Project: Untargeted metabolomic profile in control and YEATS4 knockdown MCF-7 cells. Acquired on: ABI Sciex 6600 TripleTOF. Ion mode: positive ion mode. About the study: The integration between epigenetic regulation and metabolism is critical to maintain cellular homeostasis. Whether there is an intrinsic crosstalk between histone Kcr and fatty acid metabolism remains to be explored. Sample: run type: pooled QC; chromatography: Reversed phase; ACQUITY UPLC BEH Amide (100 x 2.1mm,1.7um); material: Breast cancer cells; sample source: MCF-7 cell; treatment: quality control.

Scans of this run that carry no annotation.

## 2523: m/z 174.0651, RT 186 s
130.0673:100 157.0798:8 56.0513:4 61.0144:4 74.9338:4 117.0587:4 156.0740:4 43.0156:2 44.0486:2 45.0466:2 67.0540:2 77.0372:2 86.0974:2 98.9816:2 118.0690:2 119.0714:2 128.0461:2 131.0678:2 132.0866:2 138.0957:2 140.0513:2 145.0802:2

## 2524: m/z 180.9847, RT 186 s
98.9788:100 54.9863:8 71.9531:3

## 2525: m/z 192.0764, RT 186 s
56.0513:100 61.0122:88 98.0624:80 104.0548:55 133.0348:28 98.9788:25 68.0520:19 74.0266:19 102.0574:16 144.0697:16 43.0184:11 87.0271:11 84.0468:6 85.0314:3 54.9894:3 42.0350:2 57.0362:2 105.0002:2 150.0669:2 44.0495:1 46.0281:1 71.9507:1

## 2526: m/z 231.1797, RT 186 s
72.0831:100 86.0974:19 55.0541:12 104.0533:7 56.0502:5 61.0155:5 98.0638:5 87.0271:3 133.0396:3 57.0659:2 68.0532:2 69.0702:2 102.0589:2 132.1076:2 144.0730:2 46.0644:1 74.0592:1 84.0442:1 98.9802:1 123.1247:1 128.0270:1 146.0653:1

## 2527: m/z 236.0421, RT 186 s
72.0831:100 55.0572:48 45.0372:16 59.0522:16 66.0212:16 74.9338:16 76.9237:16 87.0494:16 96.0672:16 136.0406:16 148.1209:16 166.1442:16 176.0552:16 177.1422:16 190.1673:16 218.1677:16 148.9053:14 149.0734:14 150.8184:14 151.0584:14 152.0030:14 152.8723:14

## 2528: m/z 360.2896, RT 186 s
85.0302:100 360.2943:34 283.1970:21 60.0859:14 81.0742:14 86.0987:14 97.1072:14 103.0423:14 144.1102:14 145.0480:14 46.0672:7 83.0897:7 87.0441:7 105.9485:7 121.0996:7 132.0608:7 153.9306:7 161.9538:7 181.1563:7 182.1640:7 196.9477:7 204.0918:7

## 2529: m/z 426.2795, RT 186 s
285.2560:100 44.0523:30 62.0617:12 85.1014:12 95.0862:12 283.9662:12 57.0712:6 155.0205:6 164.2025:6 218.7930:6 235.7997:6 246.8083:6 254.2601:6 291.7751:6 301.2027:6 309.3424:6 319.9945:6 365.2247:6 367.0857:6 420.2036:6 282.2400:5 283.2018:5

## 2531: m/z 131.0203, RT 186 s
58.9939:100 107.8446:100 112.9117:100 41.9258:86 43.0221:86 45.9700:86 46.8999:86 53.0732:86 53.9295:86 54.9749:86 56.0723:86 56.9821:86 57.9858:86 61.0122:86 63.9109:86 66.0349:86 67.9327:86 69.0107:86 75.9972:86 76.9681:86 78.0445:86 83.9129:86

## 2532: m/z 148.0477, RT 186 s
58.9950:100 44.0504:69 85.0120:38 86.9930:18 42.0350:8 57.9858:8 76.0229:7 61.0122:4 102.0432:4 44.9787:3 68.0532:3 70.0289:3 89.0074:3 105.0060:3 55.0197:2 56.9799:2 75.0263:2 120.0472:2 41.0405:2 43.0184:2 62.9896:2 65.0439:2

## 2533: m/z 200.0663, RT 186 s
98.9774:100 54.9853:5 71.9519:3 85.0107:3 58.9961:2 57.0701:1 57.9879:1 76.9324:1 110.0612:1 116.9888:1 172.0855:1

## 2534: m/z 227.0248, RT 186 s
98.9816:100 54.9842:20 114.0960:20 142.0325:20 56.9683:10 72.9519:10 84.9952:10 91.0355:10 97.0518:10 102.9695:10 103.9544:10 113.0087:10 117.0770:10 128.1161:10 129.0723:10 171.0932:10 182.0710:10 184.1325:10 221.8783:10 140.0048:8 145.0700:8 149.1507:8

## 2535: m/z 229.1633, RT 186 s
84.0829:100 146.9226:20 57.0203:7 74.9314:7 110.0936:7 113.0072:7 204.0436:7 41.0360:6 95.0711:6 96.0107:6 96.9978:6 97.8927:6 99.0474:6 141.0994:6 143.0593:6 145.1107:6 147.9738:6 150.9341:6 152.0220:6 153.0948:6 154.1329:6 156.0195:6

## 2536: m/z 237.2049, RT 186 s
125.0738:100 46.0663:45 108.0476:27 59.0479:18 69.0562:9 80.0499:9 80.8933:9 84.0816:9 107.0638:9 124.0089:9 136.1767:9 148.0953:9 150.0548:9 153.1157:9 155.0135:9 163.0502:9 220.1213:9 157.9865:8 158.9719:8 159.8147:8 164.0513:8 165.0536:8

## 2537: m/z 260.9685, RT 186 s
98.9774:100 76.0204:28 133.8530:28 158.0342:28 99.9797:14 116.0271:14 121.0779:14 125.0707:14 130.0689:14 132.1658:14 246.1618:14 168.0790:12 168.8597:12 176.9384:12 178.9386:12 180.2249:12 181.0333:12 183.0261:12 190.9568:12 191.1511:12 192.0596:12 195.0471:12

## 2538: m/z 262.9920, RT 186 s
232.0853:100 104.9959:60 222.0814:40 245.1002:40 81.0527:20 89.9633:20 98.9760:20 115.0286:20 136.0751:20 143.0997:20 147.0743:20 148.0662:20 149.0786:20 156.1038:20 167.2110:20 173.9711:20 176.0235:20 199.1192:20 207.1226:20 212.1198:20 215.0548:20 220.1609:20

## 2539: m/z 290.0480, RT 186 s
124.0809:100 80.9502:50 94.9739:50 98.9844:50 106.1250:50 127.1064:50 133.1045:50 148.0491:50 175.0125:50 177.0543:50 186.0368:50 190.9141:50 203.0211:50 214.9436:50 233.0690:50 242.2680:50 263.1136:50 274.3301:50 278.1069:50 188.1995:43 188.9985:43 189.9251:43

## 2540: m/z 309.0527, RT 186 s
59.0620:100 136.0669:20 142.0040:20 186.0003:20 126.0234:13 140.0081:13 207.9831:13 42.0341:7 80.9452:7 102.0574:7 108.0155:7 119.0806:7 122.0743:7 145.0853:7 208.8169:7 210.0861:7 219.0633:7 224.9599:7 225.9897:7 227.0219:7 251.1391:7 44.0020:6

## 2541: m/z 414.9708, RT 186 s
256.9766:100 86.0974:32 98.9746:32 59.0598:16 79.9393:16 130.1667:16 136.0603:16 171.8422:16 225.0738:16 285.0400:16 293.0392:16 302.1571:16 312.0128:16 315.2957:16 361.7736:16 371.2440:16 377.2060:16 401.1348:16 265.9479:14 266.0946:14 267.3202:14 268.1181:14

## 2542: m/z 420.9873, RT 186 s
256.9721:100 338.9874:100 180.9936:50 86.1000:25 100.0893:25 104.9959:25 132.9910:25 157.8011:25 162.1578:25 186.0214:25 241.8481:25 244.0804:25 262.9996:25 283.9472:25 286.1491:25 295.2132:25 300.1524:25 333.0289:25 350.1945:25 376.2786:25 280.2744:21 280.9594:21

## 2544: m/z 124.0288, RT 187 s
42.0368:100 83.0000:19 80.0549:14 79.0371:9 43.0193:5 69.0491:5 75.9383:5 81.0602:5 83.9102:5 101.0108:5 107.0666:5 111.0037:5 122.1659:5 40.0197:4 44.0476:4 47.0356:4 50.9409:4 53.9873:4 56.0649:4 64.0154:4 67.0149:4 68.8904:4

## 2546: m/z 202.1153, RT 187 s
71.9518:100 98.9802:100 58.9788:67 81.0703:67 83.0499:67 100.9713:67 42.0341:33 54.9884:33 58.0467:33 69.0748:33 72.0830:33 84.0815:33 86.0621:33 93.0701:33 99.9852:33 102.9737:33 105.0721:33 106.9852:33 111.8449:33 121.0639:33 132.0493:33 149.9910:33

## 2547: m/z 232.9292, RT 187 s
98.9774:100 56.9629:67 69.0468:33 83.0973:33 130.8956:33 131.0693:33 132.0816:33 146.0618:33 154.9294:33 159.0941:33 163.0770:33 198.2455:33 204.0676:33 215.1577:33 223.1212:33 45.0334:29 45.9328:29 46.0653:29 157.0762:29 158.0588:29 162.1290:29 169.1154:29

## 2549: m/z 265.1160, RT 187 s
136.0668:100 82.0298:12 178.0785:9 112.0426:5 148.0678:4 217.0957:3 229.0931:2 119.0391:2 177.0747:2 230.0790:2 84.0480:2 247.0974:2 74.0616:1 223.9807:1 70.0301:1 190.0857:1

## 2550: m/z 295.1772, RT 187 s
136.0651:100 86.0974:22 177.0672:13 178.0729:13 70.0277:9 82.0310:9 149.0647:9 168.8651:9 57.0351:4 84.0248:4 91.0555:4 98.9802:4 112.0367:4 119.0421:4 123.0544:4 143.8605:4 151.0013:4 162.0592:4 165.0589:4 181.0389:4 185.7875:4 190.0838:4

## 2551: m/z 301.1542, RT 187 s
98.9788:100 174.9325:67 218.9612:67 62.9851:33 80.9527:33 86.1000:33 136.0733:33 136.8203:33 137.0390:33 145.0801:33 157.0709:33 240.9549:33 242.9836:33 284.1104:33 196.0217:29 196.9515:29 198.0635:29 206.1184:29 211.2547:29 212.9720:29 213.9514:29 214.9351:29

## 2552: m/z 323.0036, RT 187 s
240.9941:100 98.9774:49 259.0102:23 144.0847:15 73.0756:8 122.1457:8 149.0493:8 164.0746:8 172.0558:8 192.0692:8 192.8002:8 196.9042:8 205.0504:8 207.0820:8 217.0460:8 218.0140:8 249.0852:8 249.8755:8 263.8913:8 296.0780:8 306.1888:8 217.7671:6

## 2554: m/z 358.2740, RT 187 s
256.9786:100 85.0314:73 98.9788:21 358.2747:21 274.9844:16 81.0703:10 192.9993:10 250.0266:10 341.1122:10 60.0848:5 84.0828:5 95.0902:5 97.1044:5 137.1328:5 178.8764:5 189.1645:5 213.0315:5 214.9743:5 222.8652:5 227.7486:5 247.0201:5 247.7208:5

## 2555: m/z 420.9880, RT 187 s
256.9718:100 104.9944:60 338.9820:60 71.0878:40 180.9840:40 255.1099:40 376.2783:40 59.0630:20 66.0908:20 106.9968:20 151.9145:20 236.1837:20 262.9789:20 264.2978:20 282.9485:20 283.9518:20 291.1271:20 300.9610:20 310.2549:20 317.0872:20 318.6908:20 358.2694:20

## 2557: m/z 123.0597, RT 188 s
80.0511:100 78.0358:39 42.0377:21 123.0622:15 53.0435:7 82.0552:7 96.0437:7 106.0265:7 41.0279:4 74.0894:4 94.0720:4 40.0197:3 44.0159:3 45.9157:3 47.0000:3 48.0190:3 48.9506:3 49.9468:3 50.0680:3 54.0389:3 54.9915:3 59.9824:3

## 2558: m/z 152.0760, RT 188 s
92.0520:100 108.0840:68 152.0739:63 65.0393:29 107.0753:18 106.0670:14 79.0558:11 93.0633:11 67.0574:7 80.0511:7 81.0779:7 110.0655:7 59.0500:4 66.0508:4 69.9948:4 77.0433:4 78.0395:4 94.0706:4 99.9599:4 109.0564:4 123.0560:4 124.0808:4

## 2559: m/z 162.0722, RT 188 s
134.0741:100 107.0666:48 92.0506:24 103.0408:24 117.0450:24 119.0774:24 162.0699:24 42.0350:12 49.9100:12 53.0261:12 58.0628:12 59.0425:12 67.0310:12 80.0511:12 85.0379:12 94.0447:12 100.0442:12 108.0709:12 112.9310:12 117.9422:12 118.0491:12 133.0347:12

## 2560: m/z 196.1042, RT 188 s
59.0500:100 60.0652:100 73.0287:100 109.0784:100 113.9548:100 181.0805:100 196.1024:100 54.0152:50 56.0649:50 81.0134:50 84.0558:50 94.0706:50 95.0258:50 96.0740:50 101.9353:50 106.0627:50 110.0537:50 122.0665:50 128.9604:50 134.0741:50 138.0625:50 141.9553:50

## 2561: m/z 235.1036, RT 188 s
82.0349:100 98.9788:100 179.1152:100 57.0138:50 57.9108:50 84.0583:50 86.9143:50 101.0659:50 112.0352:50 121.0346:50 144.0864:50 146.0482:50 148.1157:50 152.0808:50 152.8913:50 156.0738:50 173.1230:50 174.0803:50 191.1762:50 192.1724:50 200.1476:50 204.8211:50

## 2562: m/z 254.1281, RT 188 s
254.1276:100 212.0787:8 213.0910:6 210.1348:4 45.0447:2 82.0196:2 94.1320:2 108.1045:2 135.0915:2 138.0543:2 140.8490:2 157.0727:2 174.1081:2 175.2002:2 176.9158:2 182.1562:2 195.9292:2 238.0947:2 177.9135:2 178.1329:2 179.9815:2 183.1686:2

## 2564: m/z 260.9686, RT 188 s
98.9746:100 158.0305:33 56.9661:16 59.0619:16 88.0605:16 99.9824:16 101.9509:16 112.9160:16 120.9913:16 130.0255:16 131.8685:16 154.9452:16 155.0642:16 163.0788:16 172.0042:16 217.8397:16 244.8272:16 250.2866:16 165.8109:14 167.1019:14 167.8202:14 170.8615:14

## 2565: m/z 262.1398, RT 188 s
202.1148:100 98.9774:75 142.0943:75 184.1018:75 124.0808:50 44.0504:25 56.9619:25 60.0565:25 67.0540:25 69.0643:25 70.0689:25 71.0582:25 74.0241:25 82.9462:25 85.0677:25 87.0795:25 90.0552:25 95.0478:25 98.0331:25 100.0442:25 102.9680:25 113.0639:25

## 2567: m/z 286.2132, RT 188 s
85.0314:100 136.0668:18 60.0848:6 63.9659:6 286.2107:6 55.0530:3 55.8946:3 58.0639:3 67.0540:3 83.0909:3 95.0875:3 97.1113:3 100.0428:3 102.9666:3 112.0322:3 116.0315:3 125.1036:3 137.0686:3 138.0840:3 144.1050:3 148.0626:3 151.8400:3

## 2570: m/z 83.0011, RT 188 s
42.0350:100 56.0533:5 47.9294:4 51.9864:4 52.9626:4 59.0511:4 63.9400:4 67.0148:4 67.9464:4 71.0960:4 72.9662:4 74.0132:4 76.9224:4

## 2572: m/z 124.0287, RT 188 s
42.0350:100 83.0025:6 111.0051:6 43.0386:3 80.0498:3 81.0563:3 69.0456:2 78.0357:2 41.0279:1 41.9084:1 54.0337:1 63.0754:1 71.9553:1 75.0736:1 82.0526:1 101.0164:1 101.9962:1 108.0226:1

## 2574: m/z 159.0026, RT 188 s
98.9787:100 54.9852:81 71.9530:55 76.9322:32 43.0285:16 56.9671:16 111.0614:16 51.9772:8 54.0348:8 71.0060:8 73.0731:8 75.0542:8 95.0628:8 103.0507:8 115.0571:8 117.0616:8 130.0671:8 131.0740:8 141.1593:8 151.1394:8 44.0261:7 45.9347:7

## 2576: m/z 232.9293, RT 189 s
146.0634:100 98.9829:67 55.9387:33 72.0424:33 84.0763:33 113.0399:33 118.9485:33 152.0773:33 176.1202:33 189.0542:33 190.1708:33 216.7498:33 156.1615:29 157.9191:29 162.1253:29 169.0823:29 171.0488:29 173.0323:29 174.0561:29 175.1703:29 177.0484:29 177.1812:29

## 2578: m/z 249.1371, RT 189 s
72.0818:100 104.0546:69 98.9801:58 56.0522:27 61.0154:20 55.0561:13 102.0573:13 116.9886:13 130.0767:13 133.0427:13 150.0632:13 155.1270:13 41.9494:7 51.0402:7 59.0575:7 69.0689:7 85.0093:7 92.0492:7 106.9706:7 113.9952:7 127.0935:7 134.0626:7

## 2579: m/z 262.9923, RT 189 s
104.9957:100 199.1030:100 232.0806:75 59.0845:50 115.0239:50 136.0716:50 149.0869:50 245.0932:50 43.0091:25 64.0671:25 72.0818:25 82.0564:25 86.0921:25 87.9827:25 89.0563:25 98.9717:25 101.0065:25 107.0360:25 123.0808:25 127.0777:25 135.0979:25 143.0171:25

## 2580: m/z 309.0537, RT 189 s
59.0619:100 136.0650:27 140.0012:18 227.0110:18 245.0250:18 263.1017:18 95.9789:9 105.8528:9 108.0124:9 125.8308:9 127.0238:9 128.9556:9 138.0343:9 161.1319:9 163.9845:9 172.9583:9 178.0765:9 182.9954:9 204.9537:9 218.1155:9 223.9763:9 232.0871:9

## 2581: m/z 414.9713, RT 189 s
256.9671:100 274.9818:23 356.0700:23 113.9157:11 141.0975:11 155.9649:11 165.1148:11 175.0420:11 184.9187:11 185.0965:11 194.1215:11 199.1546:11 212.9759:11 214.9535:11 217.1452:11 264.1423:11 291.1172:11 333.1541:11 333.9343:11 346.2758:11 351.8844:11 407.9918:11

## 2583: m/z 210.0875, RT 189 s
88.0789:100 70.0665:86 106.0872:75 210.0857:74 123.0200:33 41.0414:22 44.0485:22 56.0533:22 59.0532:22 86.0621:22 100.0807:22 115.9618:22 118.0887:22 42.0350:11 45.0201:11 57.0361:11 74.9349:11 84.0583:11 87.0466:11 98.1040:11 103.0920:11 104.1048:11

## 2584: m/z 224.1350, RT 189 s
55.0206:100 59.0511:100 206.1263:100 42.0286:50 64.8988:50 73.0791:50 77.0198:50 79.0333:50 84.0467:50 96.0064:50 98.9759:50 100.9868:50 106.9953:50 113.0399:50 121.0345:50 131.0901:50 136.0502:50 145.0749:50 162.1682:50 186.8962:50 193.8142:50 216.2515:50

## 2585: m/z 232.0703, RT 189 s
84.0467:100 43.0432:50 46.0681:50 46.9162:50 47.9401:50 59.0521:50 68.0542:50 71.9601:50 72.0782:50 79.0158:50 85.0287:50 93.9602:50 98.9787:50 101.0602:50 119.0114:50 122.1549:50 128.9651:50 145.0562:50 155.0780:50 162.0108:50 186.0537:50 189.1470:50

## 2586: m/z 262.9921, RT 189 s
232.0849:100 104.9986:67 115.0254:67 136.0634:67 199.0991:67 41.9740:33 75.0931:33 79.0695:33 82.0641:33 98.9731:33 112.0396:33 124.0416:33 147.0843:33 148.8691:33 149.0903:33 176.0270:33 176.9867:33 211.0422:33 213.9142:33 217.1059:33 219.0692:33 222.0790:33

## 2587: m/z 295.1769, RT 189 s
136.0798:100 86.0973:96 119.0528:14 263.1200:14 45.0324:7 48.0385:7 69.0701:7 73.0611:7 73.9914:7 77.0444:7 91.0555:7 97.0738:7 98.9801:7 104.9842:7 105.9541:7 137.0652:7 149.0354:7 158.0198:7 171.1702:7 192.8743:7 194.0471:7 201.0551:7

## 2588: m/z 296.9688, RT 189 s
214.9618:100 196.9435:52 46.0653:35 136.0847:35 172.9454:35 58.0488:17 98.9745:17 137.0668:17 140.0677:17 159.9389:17 162.0698:17 170.9276:17 194.9232:17 196.7778:17 202.1666:17 210.0939:17 212.0192:17 224.0751:17 231.8837:17 239.1539:17 265.0178:17 268.7163:17

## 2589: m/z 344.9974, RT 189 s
136.0667:100 210.0878:74 104.9972:55 130.9357:37 218.9548:37 83.9810:18 87.0479:18 98.9885:18 119.8623:18 141.8447:18 142.0708:18 159.0692:18 196.9454:18 198.9623:18 203.0067:18 214.9535:18 225.0102:18 230.0576:18 238.0837:18 259.0937:18 262.0064:18 262.9673:18

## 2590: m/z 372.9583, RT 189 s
136.0699:100 214.9597:100 49.9785:50 74.9994:50 79.0046:50 80.9513:50 84.9613:50 94.9107:50 96.0175:50 96.9257:50 100.8950:50 123.0559:50 137.0619:50 148.1292:50 162.1503:50 173.8188:50 190.0817:50 208.0557:50 220.9119:50 225.0207:50 228.9547:50 247.1061:50

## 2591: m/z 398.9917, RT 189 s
256.9762:100 340.9225:67 43.0128:33 43.9069:33 59.0640:33 71.0451:33 79.0108:33 82.9538:33 85.0274:33 98.0065:33 98.9801:33 101.0560:33 105.9512:33 111.0436:33 114.1408:33 116.9886:33 130.0655:33 157.8856:33 179.9286:33 180.9877:33 186.1553:33 201.0272:33

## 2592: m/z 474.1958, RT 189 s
265.1093:100 136.0650:51 217.0976:34 428.8958:34 40.9784:17 54.9310:17 64.9792:17 83.0870:17 109.1047:17 131.0627:17 133.9471:17 150.9304:17 156.8965:17 210.0817:17 231.7532:17 236.8882:17 247.1061:17 255.0468:17 256.9536:17 261.1018:17 263.1405:17 293.1999:17

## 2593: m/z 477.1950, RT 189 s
268.1131:100 136.0683:47 210.0919:24 58.9787:12 101.0221:12 109.1032:12 127.9441:12 181.1654:12 187.9216:12 188.1876:12 200.8400:12 209.1213:12 257.8826:12 263.7929:12 265.1070:12 294.0404:12 306.7741:12 310.1779:12 311.1589:12 325.0189:12 335.0575:12 348.3266:12

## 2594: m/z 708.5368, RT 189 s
523.4964:100 663.5016:75 184.0769:50 452.9054:50 520.3531:50 597.8945:50 648.8427:50 145.0292:25 148.8725:25 210.0796:25 218.0802:25 232.1513:25 259.1729:25 262.9855:25 264.9743:25 279.8271:25 294.0380:25 304.0210:25 315.3675:25 332.8489:25 352.2641:25 377.0963:25

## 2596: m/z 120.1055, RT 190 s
58.0682:100 102.0944:50 43.0184:25 59.0739:25 68.0126:25 76.0352:25 82.1025:25 91.9766:25 109.0609:25 40.9182:21 41.9986:21 42.9024:21 44.0505:21 46.9760:21 48.0142:21 51.9115:21 52.0189:21 53.0385:21 56.0524:21 57.0415:21 60.0446:21 60.9541:21

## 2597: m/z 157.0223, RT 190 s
98.9761:100 74.9326:43 54.9864:36 71.9531:18 130.0722:13 111.0587:9 44.0505:4 51.9328:4 56.9662:4 68.0416:4 83.0014:4 100.0767:4 102.0930:4 129.8543:4 138.9725:4 40.9857:4 107.9615:4 108.1149:4 112.0324:4 112.8640:4 113.1314:4 115.0844:4

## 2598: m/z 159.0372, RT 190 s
98.9761:100 76.9312:31 54.9853:23 130.0658:23 71.9543:15 117.0619:15 44.0495:8 56.9651:8 70.0443:8 73.0853:8 74.9363:8 78.9922:8 95.0506:8 99.9263:8 114.0360:8 115.0573:8 157.0817:8 46.9538:7 47.9626:7 51.0203:7 53.9915:7 111.8614:7

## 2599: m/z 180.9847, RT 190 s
98.9775:100 54.9864:6 71.9519:3

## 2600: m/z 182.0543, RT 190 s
98.9775:100 99.9811:37 83.0001:15 71.9543:11 54.9853:9 137.0458:8 111.0083:5 46.0654:4 97.0533:4 45.0372:2 82.0413:2 94.0762:2 116.9858:2 141.0478:2 48.0668:1 56.0534:1 56.9694:1 58.9497:1 68.0532:1 70.0443:1 84.0791:1 85.0574:1

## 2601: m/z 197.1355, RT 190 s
97.0768:100 56.9662:31 98.9817:21 99.9769:21 142.9620:21 69.0107:10 70.0690:10 70.9588:10 72.0807:10 72.9412:10 80.9503:10 81.0717:10 111.0069:10 114.9232:10 116.9782:10 124.0560:10 137.0523:10 137.1741:10 152.9315:10 169.9024:10 125.1101:9 126.0345:9
